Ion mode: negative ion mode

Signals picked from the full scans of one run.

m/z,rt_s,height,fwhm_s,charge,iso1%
717.261,280,4.7e1,7,-,-
304.778,283,7.7e1,14,-,-
144.893,285,3.8e1,24,-,-
305.776,288,5.4e1,5,-,-
300.779,289,4.4e1,13,-,-
735.054,291,4.3e3,5,1,34
807.014,291,1.7e3,5,1,37
805.013,291,1.5e3,5,1,70
679.133,291,1.2e3,4,1,33
732.044,291,1.1e3,5,-,-
801.013,291,8.6e2,4,1,40
1131.043,291,6.1e2,4,1,52
484.952,291,3.5e2,5,-,-
701.118,291,2.6e2,4,1,37
1200.015,291,2.3e2,5,1,113
481.953,291,2.3e2,4,-,-
478.953,291,2.0e2,5,-,-
1473.121,291,1.9e2,4,-,-
480.952,291,1.7e2,6,-,-
877.944,291,1.7e2,6,-,-
741.051,291,1.5e2,6,1,46
486.953,291,1.5e2,4,1,28
512.948,291,1.5e2,7,-,-
893.053,291,1.4e2,6,-,-
260.888,291,1.0e2,8,-,-
685.140,291,9.9e1,7,-,-
1529.034,291,8.3e1,7,-,-
949.898,291,8.2e1,6,1,94
514.947,291,6.9e1,7,-,-
1172.039,291,6.7e1,7,-,-
257.891,291,6.6e1,7,-,-
870.945,291,5.6e1,5,-,-
187.882,291,5.3e1,8,-,-
216.897,291,4.9e1,6,-,-
498.944,291,4.7e1,7,-,-
497.946,291,4.6e1,11,-,-
178.842,291,3.9e1,11,-,-
214.897,291,3.5e1,7,-,-
804.012,292,1.2e3,6,-,-
733.050,292,1.0e3,5,1,40
1075.127,292,9.9e2,4,1,52
224.061,292,8.9e2,6,-,-
728.050,292,8.8e2,4,1,50
223.520,292,7.3e2,4,-,-
340.069,292,6.3e2,4,1,27
677.118,292,5.5e2,4,1,40
164.041,292,4.2e2,5,-,-
1203.007,292,3.3e2,5,1,61
438.986,292,2.9e2,4,1,32
482.951,292,2.6e2,5,-,-
703.094,292,2.5e2,6,1,33
208.031,292,2.1e2,4,-,-
1135.040,292,2.1e2,8,1,56
114.999,292,2.0e2,4,-,-
1129.044,292,2.0e2,8,1,98
879.947,292,1.6e2,5,-,-
1079.127,292,1.6e2,4,-,-
222.047,292,1.4e2,4,-,-
1128.036,292,1.4e2,8,-,-
1198.016,292,1.0e2,5,-,-
717.078,292,9.3e1,8,-,-
509.944,292,9.1e1,5,-,-
933.901,292,7.7e1,4,-,-
872.941,292,7.3e1,4,-,-
190.884,292,7.1e1,8,-,-
932.900,292,6.6e1,4,-,-
1124.049,292,5.7e1,5,-,-
767.044,292,5.3e1,4,-,-
188.883,292,5.2e1,7,-,-
1057.155,292,5.1e1,4,-,-
193.044,292,5.0e1,4,-,-
184.884,292,5.0e1,8,-,-
800.000,292,4.8e1,6,-,-
262.891,292,4.5e1,8,-,-
1271.931,292,3.9e1,6,-,-
886.967,292,3.7e1,6,-,-
186.885,292,3.5e1,6,-,-
192.883,292,3.5e1,6,-,-
339.059,293,1.3e3,6,-,-
880.941,293,1.9e2,6,-,-
882.945,293,1.3e2,6,-,-
837.985,293,6.3e1,8,-,-
187.886,293,4.9e1,11,-,-
835.977,293,4.6e1,7,-,-
213.899,293,4.3e1,7,-,-
759.036,293,4.3e1,7,-,-
210.898,293,3.8e1,8,-,-
442.982,294,6.8e1,9,-,-
840.973,294,5.7e1,7,-,-
790.978,295,1.5e2,7,-,-
190.881,295,4.2e1,9,-,-
619.042,296,2.3e2,6,-,-
861.926,296,1.8e2,5,-,-
864.928,296,1.4e2,6,-,-
621.038,296,1.0e2,8,-,-
464.942,296,7.5e1,4,-,-
794.971,296,7.3e1,7,-,-
258.889,296,6.7e1,7,-,-
1186.962,296,6.3e1,5,-,-
828.954,296,5.1e1,6,-,-
1125.038,296,4.8e1,7,-,-
862.928,297,2.1e2,4,-,-
179.065,297,1.6e2,9,-,-
936.872,297,9.7e1,4,-,-
540.871,297,7.1e1,6,-,-
789.976,297,5.8e1,8,-,-
890.058,298,5.4e2,3,1,34
133.008,298,3.9e2,10,-,-
494.609,299,7.1e2,3,-,-
619.948,299,1.8e2,6,-,-
618.950,299,1.4e2,5,-,-
623.948,299,1.1e2,4,-,-
122.965,299,6.7e1,36,-,-
740.899,299,4.6e1,4,-,-
494.066,300,2.3e4,5,1,12
549.989,300,3.7e2,4,-,-
597.989,300,1.4e2,4,-,-
743.892,300,3.6e1,5,-,-
301.777,301,3.8e1,18,-,-
306.778,303,6.1e1,21,-,-
389.113,303,5.4e1,5,-,-
303.774,304,3.6e1,7,-,-
300.784,305,4.2e1,8,-,-
308.775,306,5.6e1,40,-,-
310.773,308,4.0e1,20,-,-
302.779,309,6.0e1,32,-,-
305.776,310,5.9e1,63,-,-
121.025,312,8.9e1,4,-,-
303.775,313,4.0e1,10,-,-
462.076,314,2.7e3,5,-,-
463.085,315,1.0e3,4,-,-
478.075,315,7.3e2,5,1,19
465.089,315,2.2e2,5,-,-
466.080,315,9.6e1,4,-,-
589.955,315,8.2e1,4,-,-
419.123,317,8.7e1,4,-,-
304.777,319,7.1e1,61,-,-
591.157,324,5.9e1,5,-,-
302.775,325,7.3e1,14,-,-
248.931,330,4.3e1,15,-,-
303.773,333,3.9e1,16,-,-
250.934,333,3.8e1,8,-,-
220.823,334,3.5e1,34,-,-
300.781,335,4.1e1,32,-,-
116.925,337,3.8e1,29,-,-
508.087,342,6.9e1,4,-,-
302.777,342,6.3e1,16,-,-
306.776,342,5.9e1,53,-,-
492.093,342,4.8e1,8,-,-
364.719,343,3.7e1,34,-,-
301.774,344,3.5e1,10,-,-
308.775,350,5.8e1,34,-,-
144.891,350,5.0e1,59,-,-
140.895,350,3.8e1,143,-,-
303.774,351,4.1e1,6,-,-
143.894,351,3.6e1,74,-,-
310.777,352,3.5e1,4,-,-
563.121,355,6.7e1,6,-,-
734.263,355,3.6e1,6,-,-
679.133,356,2.5e2,5,1,37
146.894,356,5.5e1,33,-,-
735.057,356,5.2e1,5,-,-
307.777,357,5.1e1,69,-,-
532.017,359,3.4e2,5,1,21
578.021,359,2.4e2,5,-,-
679.934,359,1.7e2,4,-,-
580.016,359,1.5e2,4,-,-
681.936,359,1.3e2,5,1,38
677.909,359,7.8e1,5,-,-
602.976,359,7.2e1,4,-,-
477.098,360,1.7e3,5,-,-
478.095,360,1.6e3,5,-,-
492.091,360,9.5e2,6,1,25
479.105,360,3.5e2,6,-,-
480.098,360,1.8e2,4,-,-
302.774,362,5.1e1,6,-,-
303.774,366,4.6e1,17,-,-
144.895,367,3.6e1,11,-,-
300.782,370,4.3e1,72,-,-
305.775,374,5.3e1,23,-,-
304.777,375,6.4e1,42,-,-
519.302,375,5.1e1,7,-,-
146.893,381,4.7e1,31,-,-
307.777,382,4.2e1,14,-,-
308.776,385,5.4e1,13,-,-
303.779,388,4.1e1,8,-,-
308.773,390,4.5e1,18,-,-
661.288,392,5.6e1,6,-,-
306.774,394,5.3e1,36,-,-
302.778,398,7.2e1,67,-,-
305.779,401,5.6e1,32,-,-
307.778,402,4.4e1,13,-,-
190.883,403,3.6e1,20,-,-
303.776,405,4.0e1,21,-,-
304.775,407,6.5e1,10,-,-
305.778,415,5.1e1,36,-,-
304.776,420,5.8e1,7,-,-
310.774,420,3.4e1,18,-,-
545.247,427,6.6e1,6,-,-
306.779,429,5.2e1,14,-,-
